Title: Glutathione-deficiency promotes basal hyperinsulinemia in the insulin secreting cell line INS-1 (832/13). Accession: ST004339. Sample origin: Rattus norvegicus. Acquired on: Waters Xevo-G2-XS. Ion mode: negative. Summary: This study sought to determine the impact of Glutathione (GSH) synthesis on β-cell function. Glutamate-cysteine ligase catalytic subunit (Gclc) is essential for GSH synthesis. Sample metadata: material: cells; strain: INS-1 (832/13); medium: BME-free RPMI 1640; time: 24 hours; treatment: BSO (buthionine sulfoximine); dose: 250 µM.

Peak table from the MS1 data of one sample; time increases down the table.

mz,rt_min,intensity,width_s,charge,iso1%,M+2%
188.055,6.30,3.7e4,2,1,8,-
391.121,6.30,3.6e4,3,-,-,-
414.137,6.30,2.1e4,4,-,-,-
589.238,6.30,2.0e4,4,-,-,-
520.217,6.30,1.4e4,4,1,12,-
397.147,6.30,1.0e4,3,-,-,-
440.159,6.30,8.0e3,3,-,-,-
427.146,6.30,5.0e3,3,1,25,-
498.211,6.31,5.4e4,3,-,-,-
411.162,6.31,4.6e4,3,-,-,-
351.141,6.31,2.3e4,3,-,-,-
571.239,6.31,2.3e4,3,1,12,-
390.119,6.31,2.1e4,3,-,-,-
387.118,6.31,1.7e4,3,-,-,-
508.216,6.31,1.6e4,4,-,-,-
413.375,6.31,1.2e4,2,-,-,-
441.166,6.31,1.2e4,3,-,-,-
507.214,6.31,1.1e4,4,-,-,-
410.158,6.31,7.2e3,3,-,-,-
127.050,6.31,2.0e4,7,-,-,-
458.189,6.31,1.5e4,3,-,-,-
497.209,6.31,1.3e4,3,-,-,-
308.116,6.32,2.5e4,4,-,-,-
457.158,6.32,2.1e4,3,-,-,-
385.133,6.32,1.7e4,3,-,-,-
500.212,6.32,1.2e4,3,1,23,-
238.094,6.32,7.5e3,14,-,-,-
229.082,6.32,6.7e3,3,-,-,-
302.060,6.32,6.6e3,4,-,-,-
289.103,6.32,6.1e3,3,-,-,-
313.111,6.32,5.8e3,3,-,-,-
247.093,6.32,5.4e3,8,-,-,-
248.973,6.32,9.0e3,3,-,-,-
386.117,6.32,8.2e3,3,-,-,-
222.098,6.32,6.8e3,4,-,-,-
506.159,6.32,6.7e3,2,-,-,-
267.087,6.33,9.3e3,3,-,-,-
530.209,6.33,5.5e3,3,1,17,-
642.243,6.35,1.1e4,3,1,19,-
376.100,6.35,9.6e3,7,1,17,-
